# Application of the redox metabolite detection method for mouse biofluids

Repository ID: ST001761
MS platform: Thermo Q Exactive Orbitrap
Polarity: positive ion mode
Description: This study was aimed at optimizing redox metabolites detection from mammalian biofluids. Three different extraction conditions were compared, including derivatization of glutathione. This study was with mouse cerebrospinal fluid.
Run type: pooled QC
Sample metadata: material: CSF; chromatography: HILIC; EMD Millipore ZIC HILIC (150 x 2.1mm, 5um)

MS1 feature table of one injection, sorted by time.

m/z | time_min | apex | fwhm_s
207.174 | 15.89 | 1.5e4 | 50
189.122 | 15.89 | 1.4e4 | 21
760.217 | 15.91 | 2.2e4 | 92
131.162 | 15.91 | 2.1e4 | 66
108.081 | 15.91 | 1.2e4 | 11
145.133 | 15.91 | 1.0e4 | 21
396.915 | 15.94 | 1.7e4 | 32
197.117 | 15.96 | 1.8e4 | 35
370.981 | 15.96 | 1.7e4 | 23
371.100 | 15.96 | 1.5e4 | 8
133.086 | 15.96 | 1.5e4 | 45
448.349 | 15.96 | 1.4e4 | 20
360.864 | 15.96 | 1.2e4 | 9
224.185 | 15.99 | 2.0e4 | 35
359.921 | 15.99 | 1.5e4 | 12
179.091 | 15.99 | 1.4e4 | 26
400.856 | 16.01 | 2.3e4 | 75
150.091 | 16.04 | 1.9e4 | 84
166.086 | 16.04 | 1.3e4 | 9
237.184 | 16.04 | 1.3e4 | 26
201.148 | 16.04 | 1.1e4 | 9
305.251 | 16.06 | 1.9e4 | 23
125.060 | 16.06 | 1.8e4 | 47
144.102 | 16.06 | 1.6e4 | 9
124.112 | 16.06 | 1.6e4 | 27
199.133 | 16.06 | 1.5e4 | 12
353.918 | 16.06 | 1.3e4 | 9
283.225 | 16.06 | 1.2e4 | 11
317.149 | 16.06 | 1.1e4 | 12
460.822 | 16.06 | 1.1e4 | 11
362.210 | 16.06 | 1.0e4 | 11
98.984 | 16.09 | 4.0e4 | 23
260.912 | 16.09 | 3.2e4 | 18
225.196 | 16.09 | 2.3e4 | 145
156.102 | 16.09 | 2.0e4 | 182
275.163 | 16.09 | 2.0e4 | 47
223.169 | 16.09 | 1.8e4 | 54
236.172 | 16.09 | 1.6e4 | 23
350.326 | 16.09 | 1.4e4 | 14
116.107 | 16.11 | 2.0e4 | 62
532.383 | 16.11 | 1.8e4 | 15
292.908 | 16.11 | 1.5e4 | 18
329.954 | 16.11 | 1.4e4 | 8
131.107 | 16.11 | 1.4e4 | 36
155.070 | 16.14 | 2.0e4 | 24
185.092 | 16.14 | 2.0e4 | 78
352.971 | 16.14 | 2.0e4 | 57
172.141 | 16.14 | 1.6e4 | 23
149.096 | 16.14 | 1.6e4 | 9
96.081 | 16.14 | 1.4e4 | 32
535.264 | 16.14 | 1.3e4 | 8
116.053 | 16.16 | 1.8e4 | 42
159.113 | 16.16 | 1.4e4 | 18
174.112 | 16.16 | 1.3e4 | 17
251.046 | 16.19 | 2.3e4 | 230
448.290 | 16.19 | 1.5e4 | 15
136.112 | 16.19 | 1.5e4 | 14
225.185 | 16.19 | 1.3e4 | 33
186.185 | 16.21 | 3.0e4 | 501
278.903 | 16.21 | 1.8e4 | 14
137.060 | 16.21 | 1.6e4 | 24
101.096 | 16.21 | 1.5e4 | 18
342.169 | 16.21 | 1.5e4 | 11
180.102 | 16.21 | 1.4e4 | 23
204.087 | 16.21 | 1.2e4 | 14
221.138 | 16.24 | 2.2e4 | 9
124.097 | 16.24 | 2.0e4 | 112
167.143 | 16.24 | 1.9e4 | 146
833.239 | 16.24 | 1.7e4 | 38
298.959 | 16.24 | 1.7e4 | 17
152.071 | 16.24 | 1.5e4 | 11
194.154 | 16.24 | 1.2e4 | 9
191.128 | 16.26 | 2.2e4 | 33
202.933 | 16.26 | 2.2e4 | 77
132.102 | 16.26 | 1.7e4 | 53
374.856 | 16.26 | 1.5e4 | 23
155.982 | 16.26 | 1.4e4 | 18
109.065 | 16.26 | 1.3e4 | 14
182.009 | 16.29 | 2.2e4 | 133
117.102 | 16.29 | 2.1e4 | 98
277.957 | 16.29 | 1.9e4 | 41
129.127 | 16.29 | 1.7e4 | 23
159.157 | 16.29 | 1.7e4 | 12
133.065 | 16.29 | 1.6e4 | 30
124.076 | 16.29 | 1.3e4 | 17
158.081 | 16.29 | 9.7e3 | 12
344.891 | 16.31 | 2.0e4 | 39
476.198 | 16.31 | 2.0e4 | 145
111.080 | 16.31 | 1.9e4 | 24
403.305 | 16.31 | 1.8e4 | 89
159.100 | 16.31 | 1.8e4 | 12
117.070 | 16.31 | 1.8e4 | 21
299.956 | 16.31 | 1.7e4 | 21
144.102 | 16.31 | 1.5e4 | 14
199.000 | 16.31 | 1.2e4 | 14
177.112 | 16.34 | 2.2e4 | 151
146.925 | 16.34 | 1.9e4 | 20
125.107 | 16.34 | 1.8e4 | 33
155.047 | 16.34 | 1.7e4 | 74
193.158 | 16.34 | 1.7e4 | 17
256.933 | 16.34 | 1.6e4 | 38
300.896 | 16.34 | 1.3e4 | 15
241.216 | 16.34 | 1.2e4 | 14
199.997 | 16.34 | 1.1e4 | 29
168.138 | 16.36 | 2.6e4 | 231
832.238 | 16.36 | 1.7e4 | 36
149.096 | 16.36 | 1.6e4 | 11
84.044 | 16.36 | 1.4e4 | 18
98.984 | 16.39 | 3.9e4 | 12
405.299 | 16.39 | 2.1e4 | 204
212.164 | 16.39 | 2.0e4 | 94
154.123 | 16.39 | 1.7e4 | 21
219.971 | 16.39 | 1.6e4 | 18
329.955 | 16.39 | 1.6e4 | 9
360.864 | 16.39 | 1.5e4 | 32
302.868 | 16.39 | 1.5e4 | 6
107.085 | 16.39 | 1.4e4 | 9
415.916 | 16.39 | 1.4e4 | 15
279.180 | 16.39 | 1.4e4 | 27
176.119 | 16.39 | 1.2e4 | 20
224.185 | 16.41 | 1.8e4 | 15
446.119 | 16.41 | 1.6e4 | 11
213.148 | 16.41 | 1.5e4 | 24
183.168 | 16.41 | 1.3e4 | 15
261.120 | 16.41 | 1.2e4 | 12
182.024 | 16.44 | 2.0e4 | 109
195.174 | 16.44 | 1.1e4 | 9
539.163 | 16.46 | 2.6e4 | 136
373.945 | 16.46 | 1.8e4 | 60
400.350 | 16.46 | 1.7e4 | 24
234.967 | 16.46 | 1.5e4 | 21
166.064 | 16.46 | 1.4e4 | 11
109.065 | 16.46 | 1.4e4 | 15
205.143 | 16.46 | 1.4e4 | 18
137.025 | 16.49 | 2.1e4 | 78
312.899 | 16.49 | 1.9e4 | 18
112.076 | 16.49 | 1.8e4 | 36
165.127 | 16.49 | 1.7e4 | 20
155.982 | 16.49 | 1.6e4 | 32
112.039 | 16.49 | 1.5e4 | 18
227.128 | 16.49 | 1.2e4 | 15
108.081 | 16.52 | 1.4e4 | 14
190.050 | 16.54 | 1.9e4 | 54
332.330 | 16.54 | 1.4e4 | 17
141.127 | 16.54 | 1.3e4 | 32
376.937 | 16.54 | 1.2e4 | 8
152.071 | 16.57 | 1.3e4 | 21
133.065 | 16.59 | 2.1e4 | 12
148.025 | 16.59 | 1.6e4 | 15
306.263 | 16.59 | 1.5e4 | 11
172.141 | 16.59 | 1.5e4 | 14
440.874 | 16.59 | 1.3e4 | 12
143.081 | 16.59 | 1.2e4 | 15
235.154 | 16.62 | 1.7e4 | 35
293.174 | 16.62 | 1.6e4 | 21
243.122 | 16.62 | 1.6e4 | 15
156.149 | 16.62 | 1.4e4 | 15
161.100 | 16.62 | 1.3e4 | 17
173.165 | 16.62 | 1.3e4 | 27
157.028 | 16.64 | 1.9e4 | 21
194.154 | 16.64 | 1.6e4 | 26
370.981 | 16.67 | 1.6e4 | 38
211.133 | 16.67 | 1.6e4 | 17
322.294 | 16.67 | 1.5e4 | 11
371.100 | 16.67 | 1.5e4 | 30
121.040 | 16.67 | 1.4e4 | 12
124.076 | 16.67 | 1.3e4 | 12
225.185 | 16.67 | 1.3e4 | 15
275.163 | 16.67 | 1.2e4 | 20
378.900 | 16.69 | 5.3e4 | 202
125.038 | 16.69 | 1.9e4 | 17
380.241 | 16.69 | 1.7e4 | 33
161.092 | 16.69 | 1.5e4 | 18
532.384 | 16.69 | 1.3e4 | 20
170.154 | 16.69 | 1.3e4 | 18
256.983 | 16.72 | 5.3e4 | 184
297.082 | 16.72 | 1.9e4 | 62
173.081 | 16.72 | 1.8e4 | 32
415.916 | 16.72 | 1.6e4 | 47
99.055 | 16.72 | 1.5e4 | 33
211.096 | 16.72 | 1.4e4 | 26
275.993 | 16.72 | 1.2e4 | 14
154.086 | 16.74 | 2.2e4 | 321
154.123 | 16.74 | 1.9e4 | 12
832.238 | 16.74 | 1.7e4 | 8
180.003 | 16.74 | 1.5e4 | 15
624.234 | 16.74 | 1.3e4 | 17
202.917 | 16.74 | 1.3e4 | 17
166.144 | 16.74 | 1.3e4 | 15
88.112 | 16.74 | 1.2e4 | 15
121.065 | 16.77 | 1.5e4 | 45
299.956 | 16.77 | 1.4e4 | 20
98.984 | 16.79 | 4.1e4 | 27
236.172 | 16.79 | 2.3e4 | 41
220.199 | 16.79 | 1.8e4 | 48
453.875 | 16.79 | 1.8e4 | 53
305.251 | 16.79 | 1.7e4 | 29
446.119 | 16.79 | 1.7e4 | 6
199.997 | 16.79 | 1.7e4 | 21
237.184 | 16.79 | 1.4e4 | 15
